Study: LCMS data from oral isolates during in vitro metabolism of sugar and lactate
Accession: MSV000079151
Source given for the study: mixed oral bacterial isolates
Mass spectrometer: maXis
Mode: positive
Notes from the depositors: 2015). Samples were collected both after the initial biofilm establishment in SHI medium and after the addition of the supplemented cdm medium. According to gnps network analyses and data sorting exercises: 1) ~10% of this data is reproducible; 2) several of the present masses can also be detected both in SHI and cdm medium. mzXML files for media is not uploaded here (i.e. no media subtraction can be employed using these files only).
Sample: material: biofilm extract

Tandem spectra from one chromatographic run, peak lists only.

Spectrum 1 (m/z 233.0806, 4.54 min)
233.0795 100.0, 101.9490 15.9, 231.1011 14.7, 175.0323 14.1, 118.0738 13.7, 161.0904 13.2, 222.0339 13.0, 157.1017 12.6, 212.9459 12.4, 95.0488 11.6, 115.9597 11.4, 157.0789 11.4, 149.0896 10.6, 193.9593 10.6, 201.0773 10.6, 188.0242 10.1, 202.1483 10.1, 196.0436 9.9, 148.9876 9.7, 130.0675 9.5, 182.9772 9.5, 168.9927 9.3

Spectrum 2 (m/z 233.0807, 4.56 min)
233.0788 100.0, 101.9530 20.8, 172.0272 16.0, 135.1065 14.5, 211.1250 14.0, 174.1567 13.6, 158.1710 13.2, 148.1168 13.0, 206.0834 13.0, 174.9955 12.5, 200.0965 12.1, 231.1083 12.1, 186.9179 11.5, 131.0020 10.4, 118.0630 10.2, 115.9640 10.0, 230.0073 9.6, 127.0371 9.4, 162.9651 9.1, 186.1238 9.1, 189.1064 9.1, 130.0652 8.7

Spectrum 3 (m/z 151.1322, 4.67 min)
135.1037 100.0, 134.0962 36.1, 151.1301 16.2, 120.0816 12.7, 136.1068 9.4, 132.0075 5.9, 148.1120 5.5, 110.9759 5.2, 110.0074 4.6, 115.0550 4.1

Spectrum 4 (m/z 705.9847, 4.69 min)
644.0096 100.0, 645.0151 16.6, 588.5629 11.6, 582.0294 11.1, 408.8018 10.6, 481.1722 10.2, 524.5357 10.2, 181.0521 9.9, 704.2192 9.9, 123.9959 9.7, 457.0701 9.6, 476.9818 9.6, 483.0206 9.6, 507.0134 9.4, 646.0233 9.0, 648.6661 9.0, 405.9379 8.9, 560.3321 8.9, 634.2106 8.7, 313.1573 8.4, 441.2456 8.2, 705.9780 8.2

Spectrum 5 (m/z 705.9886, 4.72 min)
644.0127 100.0, 645.0095 34.8, 705.9866 25.9, 203.9349 14.4, 562.0199 13.9, 461.9120 13.7, 361.9835 13.3, 125.0775 13.0, 622.0140 13.0, 636.8647 13.0, 184.0773 12.6, 504.2210 12.6, 285.9498 12.1, 582.0203 12.1, 590.8585 12.1, 311.9611 11.9, 135.0070 11.7, 513.3200 11.7, 231.0830 11.0, 263.1390 11.0, 304.1058 10.8, 411.9344 10.8

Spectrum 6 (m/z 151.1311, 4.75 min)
135.1042 100.0, 134.0963 34.1, 151.1298 18.3, 120.0820 15.8, 136.1070 14.9, 106.0639 6.8, 131.9994 5.4, 134.9470 4.6, 131.0499 4.3, 107.0881 4.2

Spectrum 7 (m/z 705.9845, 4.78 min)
644.0037 100.0, 645.0121 34.4, 705.9838 24.9, 646.0129 23.8, 525.0100 22.4, 271.0096 15.6, 474.9023 14.9, 503.2161 14.0, 323.1533 13.8, 602.0258 13.6, 354.9526 13.4, 404.9402 12.9, 390.0301 12.7, 493.9952 12.4, 483.4845 12.2, 467.1364 12.0, 579.5547 12.0, 339.2769 11.8, 330.0298 11.5, 291.1457 11.3, 476.9128 11.3, 658.2100 11.1

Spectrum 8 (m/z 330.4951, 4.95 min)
227.2111 100.0, 210.1855 93.2, 270.2176 53.2, 211.1890 24.7, 228.2207 16.2, 217.1328 14.0, 123.0471 13.3, 162.0569 12.5, 288.1649 12.2, 294.0939 12.2, 149.1213 12.0, 253.1030 12.0, 109.1055 11.8, 124.9596 11.6, 183.0527 11.4, 173.0868 10.9, 210.2325 10.9, 275.1765 10.7, 282.9157 10.7, 283.9141 10.7, 261.0481 10.5, 176.0132 10.3

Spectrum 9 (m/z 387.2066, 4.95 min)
229.0974 100.0, 184.0774 58.0, 183.0944 30.1, 387.2028 28.2, 230.1041 17.1, 146.0601 16.6, 130.0644 15.1, 371.1690 13.3, 363.1239 11.8, 336.1364 11.4, 342.1810 11.2, 298.1590 11.0, 297.1564 10.3, 317.1115 10.3, 320.1588 10.3, 294.9067 10.1, 157.0844 9.5, 237.9493 9.5, 312.1264 9.5, 147.0605 9.4, 351.0527 9.4, 165.9691 9.3

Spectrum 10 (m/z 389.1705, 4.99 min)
229.0975 100.0, 389.1653 93.4, 183.0931 66.2, 360.0109 65.6, 269.7825 56.9, 371.1357 50.3, 214.0791 47.7, 358.0159 47.0, 358.1092 47.0, 344.2179 45.0, 354.9902 45.0, 137.0473 44.4, 272.0985 44.4, 325.1348 44.4, 348.9934 44.4, 159.0962 43.7, 192.9933 43.7, 117.9549 42.4, 368.9994 42.4, 277.9434 41.1, 181.0934 40.4, 126.9564 39.7

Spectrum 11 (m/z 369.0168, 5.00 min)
254.9396 100.0, 244.9162 86.2, 320.0021 85.1, 185.9072 78.2, 228.9823 77.0, 149.1310 75.9, 304.9985 75.9, 363.9552 75.9, 317.9797 73.6, 338.9965 73.6, 355.9658 72.4, 261.9847 71.2, 269.9320 71.2, 275.1865 71.2, 330.9959 71.2, 153.0351 70.1, 304.1754 70.1, 327.9507 70.1, 349.0046 70.1, 237.9617 68.9, 282.0761 68.9, 300.9310 68.9

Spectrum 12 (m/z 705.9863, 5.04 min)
644.0079 100.0, 645.0159 29.2, 644.0771 11.4, 343.1331 10.4, 602.0378 10.3, 398.1567 10.0, 689.9956 9.3, 370.3807 9.2, 524.4720 8.9, 292.8801 8.1, 120.0063 7.9, 506.9955 7.9, 385.1521 7.8, 655.9703 7.6, 373.1742 6.8, 642.8958 6.8, 542.9678 6.7, 563.1481 6.7, 572.8619 6.7, 302.1620 6.5, 477.9865 6.5, 358.1166 6.4

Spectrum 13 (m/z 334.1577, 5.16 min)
130.0649 100.0, 334.1548 12.3, 320.7789 11.8, 135.0001 11.6, 311.9612 11.5, 132.0885 11.3, 177.1001 10.9, 204.1226 10.8, 216.0608 10.8, 174.9008 10.3, 331.2204 10.3, 136.9891 9.9, 186.0972 9.4, 136.0672 9.2, 288.2192 9.2, 247.0793 8.9, 295.0880 8.9, 131.0686 8.5, 265.0797 8.5, 293.1800 8.4, 317.2206 8.2, 228.0437 7.7

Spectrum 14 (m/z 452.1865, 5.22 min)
452.1804 100.0, 154.0857 18.1, 339.1070 15.0, 265.0246 14.4, 341.2332 14.2, 323.2197 13.6, 251.1350 13.3, 268.0006 13.3, 358.0376 12.9, 355.3314 11.9, 226.0764 11.7, 249.1011 11.7, 294.0222 11.5, 203.9633 10.9, 129.0730 10.7, 387.9459 10.5, 411.2360 10.5, 307.2513 10.3, 241.1435 10.1, 374.0706 10.1, 155.0903 9.9, 357.0178 9.9

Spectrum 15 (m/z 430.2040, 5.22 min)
229.1546 100.0, 299.1071 89.4, 271.1177 34.1, 315.2176 29.7, 138.0533 22.5, 185.1048 21.3, 362.1009 20.3, 224.1087 20.0, 412.1925 20.0, 271.9376 19.7, 214.9564 19.4, 175.0771 19.1, 385.2102 19.1, 300.1097 18.4, 318.1109 18.4, 217.1034 17.8, 384.8944 17.5, 179.9640 17.2, 383.0070 17.2, 135.0047 16.9, 227.0350 16.6, 359.2474 16.6

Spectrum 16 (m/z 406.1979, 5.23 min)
406.1939 100.0, 307.1267 24.3, 383.9384 20.4, 361.1624 17.3, 153.9770 17.1, 204.9565 17.1, 364.1298 16.8, 321.2101 16.6, 299.0703 16.3, 362.4456 15.6, 367.0675 15.4, 376.0825 15.4, 267.0696 15.1, 165.0602 14.9, 355.1851 14.9, 260.9323 14.7, 372.1408 14.4, 122.0688 14.2, 257.0442 14.2, 358.9080 13.9, 404.2132 13.9, 383.0655 13.7

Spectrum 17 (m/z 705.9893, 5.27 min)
644.0093 100.0, 645.0087 26.3, 602.0099 18.8, 572.7953 12.4, 643.7188 11.9, 466.9774 11.7, 355.7930 11.0, 695.8207 10.7, 326.9819 9.8, 360.1155 9.6, 518.0021 9.4, 562.4826 9.4, 344.9568 9.2, 441.0745 9.1, 489.1945 8.3, 374.0013 8.2, 545.8051 8.0, 622.0280 8.0, 370.1204 7.8, 490.2118 7.8, 582.0092 7.8, 458.8590 7.5

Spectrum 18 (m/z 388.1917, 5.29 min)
277.1548 100.0, 184.0757 82.0, 188.1432 64.3, 229.0948 62.6, 132.0812 56.3, 183.0918 47.6, 273.1563 40.0, 315.1754 23.1, 149.0204 22.6, 130.0643 22.3, 262.9358 20.9, 257.0921 19.4, 349.0012 18.7, 118.0836 18.4, 278.1508 18.0, 327.2195 18.0, 217.0126 17.5, 131.0727 17.2, 119.0663 16.7, 120.0811 16.5, 245.1622 16.5, 159.1087 16.3

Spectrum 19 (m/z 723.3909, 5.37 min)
644.0117 100.0, 622.0211 21.5, 451.2683 16.2, 458.8207 16.0, 309.1607 15.8, 645.0142 14.5, 639.6102 14.3, 359.1796 13.5, 331.1938 13.3, 705.1653 13.3, 107.9714 13.0, 361.9874 13.0, 391.9230 12.6, 432.8004 12.6, 560.8790 12.6, 646.1295 12.2, 314.1550 12.0, 195.1447 11.6, 263.0746 11.4, 541.3276 11.4, 624.0230 11.4, 706.4342 11.4

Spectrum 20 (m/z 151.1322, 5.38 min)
135.1044 100.0, 134.0961 38.5, 151.1312 33.4, 120.0813 9.5, 136.1071 7.2

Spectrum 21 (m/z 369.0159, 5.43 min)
348.9952 100.0, 339.0023 81.7, 229.9281 81.0, 367.1977 77.0, 323.2249 75.4, 268.9168 56.3, 285.9868 55.6, 358.0262 54.8, 317.0894 54.0, 329.0399 51.6, 248.9158 50.0, 245.9356 49.2, 333.9496 49.2, 175.9314 48.4, 211.9413 47.6, 231.9127 47.6, 192.1758 46.0, 232.9899 46.0, 263.0971 46.0, 270.9244 46.0, 296.9334 46.0, 329.9973 45.2

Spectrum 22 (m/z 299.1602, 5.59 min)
236.1612 100.0, 237.1634 31.9, 257.2479 17.4, 258.2481 14.3, 247.0856 11.5, 255.1017 11.5, 284.1087 10.7, 228.1820 10.6, 279.1624 10.4, 219.1168 10.0, 275.0248 9.3, 272.0887 9.2, 194.1161 9.0, 125.0531 8.7, 285.0185 8.6, 253.0440 8.4, 208.0768 8.2, 212.1529 8.2, 256.1007 8.2, 260.1262 8.2, 194.0731 8.1, 292.9552 7.9

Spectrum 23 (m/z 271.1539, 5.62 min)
210.1805 100.0, 249.9216 89.0, 232.9231 80.0, 229.0652 78.0, 163.1532 74.0, 155.0853 61.0, 225.0572 61.0, 144.0303 59.0, 158.9281 59.0, 214.0936 59.0, 262.1168 59.0, 141.9717 58.0, 166.0101 57.0, 179.9880 56.0, 254.1331 56.0, 211.1424 55.0, 141.0130 54.0, 219.0932 53.0, 187.0268 52.0, 203.0747 52.0, 225.1020 52.0, 154.9466 49.0

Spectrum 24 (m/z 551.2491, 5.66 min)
551.2437 100.0, 438.1609 19.4, 439.1651 18.8, 420.1526 16.2, 305.0983 15.3, 323.0944 15.1, 251.1368 13.6, 341.1083 11.4, 533.2313 11.4, 423.9447 10.1, 351.0789 9.6, 121.0683 8.9, 324.0951 8.9, 267.0730 8.8, 268.8224 8.6, 277.1019 8.6, 346.1518 8.6, 535.1455 8.6, 445.4111 8.5, 503.4396 8.5, 154.0808 8.3, 401.8985 8.3

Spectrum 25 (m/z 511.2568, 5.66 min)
255.1136 100.0, 227.1196 86.4, 283.1084 56.4, 284.1122 31.9, 380.1625 31.0, 229.1525 26.4, 228.1232 19.3, 128.1049 15.9, 469.5270 15.9, 220.9649 14.1, 491.9363 13.6, 465.0743 13.2, 130.0630 13.0, 321.2102 12.8, 496.9280 12.8, 199.1237 12.6, 313.2000 12.6, 151.0817 12.4, 230.1552 12.4, 475.0283 12.4, 162.9830 12.2, 488.1388 12.2

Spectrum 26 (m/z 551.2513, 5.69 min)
551.2447 100.0, 410.1673 25.4, 484.0449 24.0, 533.2369 23.8, 341.1072 22.6, 438.1613 21.4, 506.2494 20.4, 305.0903 19.0, 494.0086 17.1, 279.1237 15.1, 342.6909 15.1, 505.2263 14.9, 244.0915 14.7, 364.1945 14.3, 393.1668 14.1, 533.6133 13.3, 200.0881 13.1, 456.1220 12.7, 482.4699 12.5, 306.0943 12.1, 341.9950 12.1, 255.1175 11.7

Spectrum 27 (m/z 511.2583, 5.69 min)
255.1132 100.0, 283.1065 96.3, 227.1192 58.6, 380.1624 17.6, 130.0672 17.3, 284.1137 13.3, 257.1336 12.1, 228.1222 11.6, 373.1128 11.6, 229.1494 11.3, 433.7324 10.5, 137.0706 10.3, 352.9420 10.1, 276.8529 10.0, 314.8891 10.0, 330.0227 10.0, 366.0654 10.0, 465.2545 9.8, 470.0963 9.6, 313.2138 9.5, 413.9283 9.5, 443.0662 9.5

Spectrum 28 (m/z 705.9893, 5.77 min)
644.0141 100.0, 644.9968 20.8, 540.5638 17.1, 400.9972 14.3, 560.6339 14.1, 418.3534 13.9, 602.0301 12.8, 346.8666 12.2, 411.9749 12.2, 606.1707 11.6, 657.9727 11.6, 588.9929 11.4, 371.9527 11.2, 152.0690 10.9, 613.1776 10.9, 401.0291 10.7, 116.0669 10.5, 184.0719 10.5, 622.0276 10.3, 667.4326 10.1, 657.2964 9.9, 702.2563 9.7

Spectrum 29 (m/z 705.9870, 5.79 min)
644.0095 100.0, 645.0106 38.1, 359.3643 20.3, 301.0974 17.8, 135.0764 17.0, 448.3137 16.7, 520.8731 16.7, 599.9492 16.7, 134.9978 16.2, 379.8510 16.2, 541.9620 15.6, 211.1424 15.3, 590.7861 15.3, 619.6655 15.1, 532.1799 14.8, 548.9059 14.8, 147.0892 14.5, 583.0142 14.2, 351.1832 14.0, 557.6221 14.0, 624.0626 13.7, 359.2474 13.4

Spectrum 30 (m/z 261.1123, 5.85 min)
261.1097 100.0, 230.9470 11.4, 201.0943 10.9, 137.0100 9.8, 185.0967 9.5, 179.0041 9.2, 219.0107 8.5, 152.9834 7.8, 156.9722 7.8, 174.9903 7.8, 241.9508 7.8, 130.9998 7.1, 173.1287 7.1, 139.0747 6.4, 204.9651 6.3, 214.1257 6.1, 153.0031 6.0, 212.0022 6.0, 183.0312 5.9, 214.0878 5.9, 193.0044 5.7, 235.1792 5.7

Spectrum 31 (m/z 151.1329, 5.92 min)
135.1043 100.0, 134.0956 34.4, 151.1302 31.0, 120.0823 11.2, 136.1066 10.7, 132.0031 5.2, 121.0814 4.9, 109.9910 4.7, 115.0548 4.5, 132.0863 4.5, 149.0921 4.5, 112.0184 4.3

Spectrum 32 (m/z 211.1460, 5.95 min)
211.1442 100.0, 136.1158 25.4, 125.9829 20.6, 183.0878 19.6, 205.1333 17.0, 118.0609 16.3, 98.0584 15.3, 154.0759 15.3, 182.0820 15.1, 179.0335 14.8, 165.9922 14.6, 169.0770 14.6, 193.1261 13.9, 91.0540 13.6, 137.1126 13.6, 110.0576 13.2, 140.0457 12.7, 108.0976 12.4, 128.9894 12.2, 129.0640 12.0, 177.0631 12.0, 165.9410 11.7

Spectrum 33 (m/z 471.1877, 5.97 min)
471.1836 100.0, 281.0977 20.2, 261.1177 20.0, 239.1636 15.3, 405.0966 14.3, 316.0203 13.6, 267.1153 13.4, 265.1965 13.2, 185.0941 13.0, 295.0470 12.7, 441.4425 12.7, 136.0590 12.5, 147.0507 12.5, 231.0953 12.5, 364.6581 12.1, 172.1117 11.6, 210.9170 11.6, 196.0649 11.4, 213.0746 11.2, 337.0008 11.2, 361.4236 11.2, 264.9923 10.8

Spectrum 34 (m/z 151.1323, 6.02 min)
135.1043 100.0, 134.0969 46.7, 136.1065 18.9, 151.1302 10.7, 132.0027 10.5, 143.0005 4.8, 115.0551 4.3, 120.0822 4.3, 121.0844 4.3, 94.0619 4.1

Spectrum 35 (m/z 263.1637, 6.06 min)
263.1605 100.0, 261.1352 76.3, 226.1773 42.8, 190.0849 33.0, 191.1565 32.1, 150.0122 31.6, 205.0820 30.7, 201.1255 30.2, 206.0807 29.8, 152.9539 29.3, 221.1159 29.3, 180.9586 28.4, 260.9583 27.9, 261.0708 27.4, 124.0093 27.0, 187.0215 26.5, 175.0273 25.6, 179.1268 25.6, 192.0297 25.1, 218.1841 25.1, 221.9954 24.6, 161.0881 24.2

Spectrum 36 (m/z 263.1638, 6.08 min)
263.1612 100.0, 218.1047 14.4, 165.0705 13.3, 223.1328 13.3, 247.1476 12.9, 190.9172 12.6, 238.9483 12.6, 247.2452 12.6, 135.9453 12.0, 149.0120 12.0, 211.9588 11.3, 233.0691 11.3, 174.0177 11.1, 189.0956 11.1, 120.0042 10.8, 261.1298 10.8, 198.9778 10.6, 253.1063 10.6, 246.1543 10.4, 185.0129 10.2, 211.9878 10.2, 217.0743 9.9

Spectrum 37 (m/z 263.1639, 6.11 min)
263.1611 100.0, 200.9534 9.8, 248.1096 9.0, 203.0862 8.7, 200.9985 8.6, 261.1304 8.5, 166.9449 8.1, 222.9273 8.1, 164.9657 7.9, 199.9756 7.6, 143.9994 7.5, 201.9957 7.5, 256.9551 7.1, 249.0604 6.9, 172.0490 6.8, 194.0759 6.8, 179.0628 6.4, 106.9543 6.3, 195.0836 6.3, 201.1001 6.3, 136.9309 5.9, 224.8991 5.9

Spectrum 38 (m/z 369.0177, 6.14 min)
350.2309 100.0, 331.9614 63.4, 276.2142 60.4, 121.1011 58.9, 339.9856 56.0, 349.0059 55.2, 304.2254 52.2, 237.0018 51.5, 257.1943 50.0, 353.9524 50.0, 214.1286 49.2, 160.9870 48.5, 330.9888 47.8, 270.1684 47.0, 334.2518 45.5, 129.9496 44.8, 322.2438 44.8, 347.7977 44.8, 358.0151 43.3, 192.8690 42.5, 334.9333 42.5, 345.1195 42.5

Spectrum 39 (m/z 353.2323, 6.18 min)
353.2297 100.0, 351.2160 14.2, 329.0908 10.7, 236.9100 9.7, 292.9860 9.6, 320.1697 9.1, 308.2396 8.8, 175.9289 8.7, 228.9644 8.5, 328.9897 8.5, 324.0916 8.4, 214.0792 8.0, 312.9464 7.9, 179.1188 7.8, 210.9228 7.8, 263.9729 7.8, 333.1427 7.8, 341.6530 7.5, 165.0859 7.2, 199.9841 7.2, 228.0889 7.2, 351.0791 7.2

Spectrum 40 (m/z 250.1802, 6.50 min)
187.0840 100.0, 186.9452 96.3, 131.0112 89.0, 171.9680 81.7, 241.0663 80.5, 198.1616 78.0, 137.0264 75.6, 200.0994 74.4, 246.9730 74.4, 147.1183 71.9, 121.0420 70.7, 158.1115 70.7, 205.0363 70.7, 134.9816 69.5, 209.9931 69.5, 156.8949 67.0, 146.0364 65.8, 138.9433 64.6, 158.9249 63.4, 160.9239 62.2, 191.9166 62.2, 233.1085 58.5

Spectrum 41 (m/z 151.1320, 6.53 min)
135.1048 100.0, 134.0957 30.1, 151.1296 28.0, 136.1074 20.5, 120.0842 9.5, 107.0711 8.3, 121.0865 7.8, 132.0016 5.2

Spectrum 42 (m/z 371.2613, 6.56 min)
311.9437 100.0, 353.2462 87.1, 247.9412 82.4, 241.1343 75.9, 365.0153 71.3, 177.1240 67.6, 326.1530 62.9, 157.0994 60.2, 187.1058 60.2, 312.9885 60.2, 205.1959 59.3, 309.0016 58.3, 349.0093 58.3, 358.0151 58.3, 277.9335 57.4, 106.0793 56.5, 202.9131 56.5, 243.9361 55.6, 281.9558 54.6, 298.1900 54.6, 313.2068 54.6

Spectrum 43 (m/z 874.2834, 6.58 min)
874.2722 100.0, 872.2811 21.5, 760.4571 15.4, 643.1180 15.0, 752.3782 11.5, 357.8983 10.9, 830.3356 10.7, 622.0331 10.6, 591.1671 10.4, 728.4060 10.4, 827.2475 9.5, 426.0452 9.3, 574.9169 9.1, 650.1575 9.1, 655.8788 9.1, 479.5848 8.9, 485.1358 8.9, 603.1710 8.9, 618.1590 8.9, 491.0626 8.8, 545.0336 8.8, 753.2082 8.8

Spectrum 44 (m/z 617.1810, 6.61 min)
540.0065 100.0, 413.9828 43.8, 557.1611 36.5, 309.9516 34.4, 477.9813 33.6, 429.5110 31.6, 475.9896 29.9, 289.9449 28.7, 347.9684 28.7, 536.0343 28.7, 212.9189 27.5, 450.8584 27.1, 545.8656 27.1, 168.0137 26.6, 393.9680 25.8, 588.7226 25.8, 287.9452 25.4, 333.9421 25.0, 596.1678 24.6, 143.0789 23.4, 236.0437 23.4, 326.9568 23.4

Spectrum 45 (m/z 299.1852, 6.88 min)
299.1827 100.0, 257.2479 25.3, 168.1402 15.0, 214.9245 15.0, 142.9314 13.8, 238.1706 12.9, 122.9787 12.7, 284.1759 12.5, 142.0786 12.1, 164.8711 12.1, 297.2458 11.9, 212.1762 11.7, 114.9206 11.5, 121.9678 11.5, 140.9185 11.3, 166.0846 11.1, 273.0515 10.6, 273.9072 10.4, 275.2427 10.4, 186.0918 10.2, 224.0463 9.8, 227.1161 9.8

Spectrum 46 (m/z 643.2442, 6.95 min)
269.1275 100.0, 271.1122 51.9, 287.1408 51.9, 331.1285 43.2, 224.1120 30.8, 210.0867 30.3, 492.1875 27.0, 228.1249 26.2, 599.2457 26.0, 625.2418 24.9, 227.1167 24.3, 270.1153 24.1, 288.1427 24.1, 332.1262 20.0, 527.2014 20.0, 457.4832 19.5, 154.0689 19.2, 407.0256 19.2, 340.1134 18.4, 161.0504 18.1, 209.9008 18.1, 285.1261 17.6

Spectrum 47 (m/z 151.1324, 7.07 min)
135.1049 100.0, 134.0965 32.0, 151.1297 20.9, 136.1076 17.9, 120.0813 10.0

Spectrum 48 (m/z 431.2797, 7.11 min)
431.2788 100.0, 160.0339 12.4, 365.1293 10.7, 348.1020 10.1, 413.9889 9.7, 259.1416 9.5, 212.1354 9.4, 407.1980 9.1, 326.1439 8.9, 392.7546 8.9, 288.8378 8.8, 270.9113 8.3, 282.1061 8.2, 301.1044 8.1, 384.9296 8.1, 429.2758 7.9, 107.9631 7.8, 302.8993 7.6, 367.0751 7.6, 332.2172 7.5, 203.0066 7.3, 313.2173 7.3

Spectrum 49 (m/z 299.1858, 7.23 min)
299.1821 100.0, 275.2601 10.1, 257.2462 8.8, 233.9417 6.6, 155.0853 6.0, 112.0753 5.8, 257.2773 5.8, 214.9124 5.5, 184.9451 5.4, 261.1478 5.1, 290.9489 5.1, 207.0789 5.0, 227.0230 5.0, 133.9316 4.9, 295.0230 4.9, 165.1650 4.8, 242.9610 4.5, 279.2355 4.4, 258.2582 4.3, 239.2323 4.2, 199.1461 4.1, 157.0495 4.0

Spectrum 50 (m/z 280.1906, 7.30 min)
280.1890 100.0, 127.9923 11.0, 217.1680 10.0, 188.9232 9.6, 253.1885 9.6, 210.9458 9.3, 148.9998 9.1, 178.1292 9.0, 184.9451 9.0, 213.9248 9.0, 208.8986 8.8, 176.9836 8.6, 160.8835 8.4, 161.1335 8.3, 139.8950 8.1, 278.2653 8.1, 193.0984 7.6, 222.9246 7.6, 128.9849 7.4, 175.1509 7.4, 238.1520 7.4, 140.9209 7.3

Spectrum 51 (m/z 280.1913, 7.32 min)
280.1887 100.0, 219.1345 13.0, 121.1011 12.0, 153.9894 11.5, 192.0903 11.5, 183.0258 11.1, 266.1890 11.1, 186.9642 11.0, 241.0050 11.0, 242.1242 10.4, 231.1315 10.1, 261.1768 10.1, 182.0954 9.8, 185.9316 9.6, 215.0586 9.6, 255.9699 9.6, 130.9337 9.2, 211.1135 9.1, 189.8599 8.9, 233.0705 8.9, 237.9310 8.9, 175.9209 8.7

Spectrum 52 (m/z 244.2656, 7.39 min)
244.2636 100.0, 189.1037 13.3, 195.1085 13.1, 131.0498 11.4, 195.0723 11.4, 130.9691 11.1, 130.0675 10.7, 179.9879 10.5, 146.9927 10.2, 172.9585 10.2, 182.0604 10.2, 224.0878 10.2, 203.0236 10.0, 178.9801 9.9, 174.7928 9.7, 189.1639 9.7, 239.9581 9.7, 180.0093 9.2, 197.1319 8.8, 202.8875 8.7, 123.1133 8.5, 193.9482 8.5

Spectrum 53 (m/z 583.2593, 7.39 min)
583.2515 100.0, 343.1252 38.8, 181.0965 36.0, 251.1146 20.7, 344.1308 19.4, 550.5249 17.5, 568.2255 17.3, 342.9893 16.6, 292.9857 13.9, 554.2200 13.6, 252.1154 13.4, 425.8971 13.4, 358.8815 13.2, 509.2094 13.2, 209.0999 13.0, 267.9223 13.0, 415.8211 12.6, 530.9821 12.4, 493.2036 11.9, 495.1767 11.5, 498.8886 11.5, 523.2391 11.5

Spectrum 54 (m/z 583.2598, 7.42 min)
583.2532 100.0, 343.1305 29.0, 553.2113 25.2, 568.2341 24.8, 181.0960 23.7, 251.1175 21.6, 495.2048 20.1, 283.1079 16.9, 509.2241 16.6, 430.1669 15.7, 388.1715 15.4, 477.1819 15.1, 508.2156 13.6, 238.1050 13.4, 557.2321 12.7, 337.1249 12.5, 344.1313 12.5, 523.2311 12.5, 450.2103 11.9, 496.1978 11.9, 368.0022 11.8, 182.1061 11.5

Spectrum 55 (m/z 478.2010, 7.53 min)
478.1957 100.0, 297.1218 41.3, 476.3520 22.4, 271.1089 21.0, 425.3020 17.9, 450.1965 17.9, 391.1729 17.2, 199.0338 17.0, 333.2119 17.0, 135.0716 16.5, 446.0202 15.8, 299.1433 15.3, 305.1410 15.1, 314.0668 14.6, 242.1118 14.4, 440.9700 14.4, 329.1631 13.9, 195.8877 13.7, 267.1282 13.7, 453.4143 13.7, 460.2072 13.7, 247.1074 13.4

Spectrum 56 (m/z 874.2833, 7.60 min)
874.2746 100.0, 617.1663 15.1, 615.1633 11.7, 872.3119 10.4, 682.3789 10.2, 248.9690 10.1, 266.1401 10.1, 508.1297 9.8, 486.7718 9.2, 313.1186 9.0, 616.1671 8.9, 493.1638 8.4, 560.8268 8.0, 645.0033 8.0, 840.6140 8.0, 528.3987 7.8, 581.7988 7.8, 657.1328 7.7, 660.1922 7.7, 767.5085 7.4, 698.5953 7.3, 706.8305 7.3

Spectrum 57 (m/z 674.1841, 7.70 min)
616.1739 100.0, 617.1749 30.4, 632.1622 16.3, 631.1588 16.1, 573.1486 16.0, 614.1602 14.1, 662.1252 14.1, 618.1748 13.8, 674.1777 13.3, 646.1413 12.5, 634.4314 11.8, 556.1615 11.5, 574.1630 11.3, 467.9541 11.0, 589.1253 10.7, 572.1429 10.2, 616.2411 10.2, 370.0131 10.0, 663.6269 10.0, 322.1810 9.9, 555.1581 9.9, 563.2946 9.9

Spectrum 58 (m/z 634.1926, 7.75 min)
616.1694 100.0, 557.1628 93.3, 617.1787 86.3, 556.1674 29.0, 559.1702 26.1, 260.9613 24.5, 627.0976 23.9, 618.1837 23.4, 498.1527 22.6, 558.1631 20.2, 593.1151 19.6, 434.3954 19.4, 615.1818 19.1, 571.1821 18.8, 625.1171 18.5, 619.2247 18.3, 564.1121 16.9, 608.1197 16.9, 404.4278 16.4, 572.0334 15.6, 524.0756 15.3, 485.1357 15.1

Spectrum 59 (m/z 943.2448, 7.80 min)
616.1745 100.0, 617.1784 27.3, 618.1744 11.6, 614.1801 6.1, 691.6067 5.7, 158.0236 5.2, 648.1848 5.1, 628.4103 4.7, 619.1765 4.5, 634.1620 4.4, 498.1662 4.3, 564.3578 4.3, 769.5557 4.2, 166.0537 4.1, 639.1671 4.1, 870.1354 4.1

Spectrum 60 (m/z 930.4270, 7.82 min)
616.1744 100.0, 617.1780 57.3, 618.1795 12.9, 615.1741 9.3, 619.1947 9.1, 614.1738 8.7, 672.1501 7.5, 634.1750 5.3, 866.7277 5.2, 309.2043 5.0, 799.1230 5.0, 845.7751 5.0, 511.5494 4.8, 617.3702 4.8, 633.1735 4.8, 927.4046 4.8, 386.7941 4.7, 559.1596 4.7, 887.9307 4.6, 726.1245 4.4, 609.0844 4.1, 673.1824 4.1
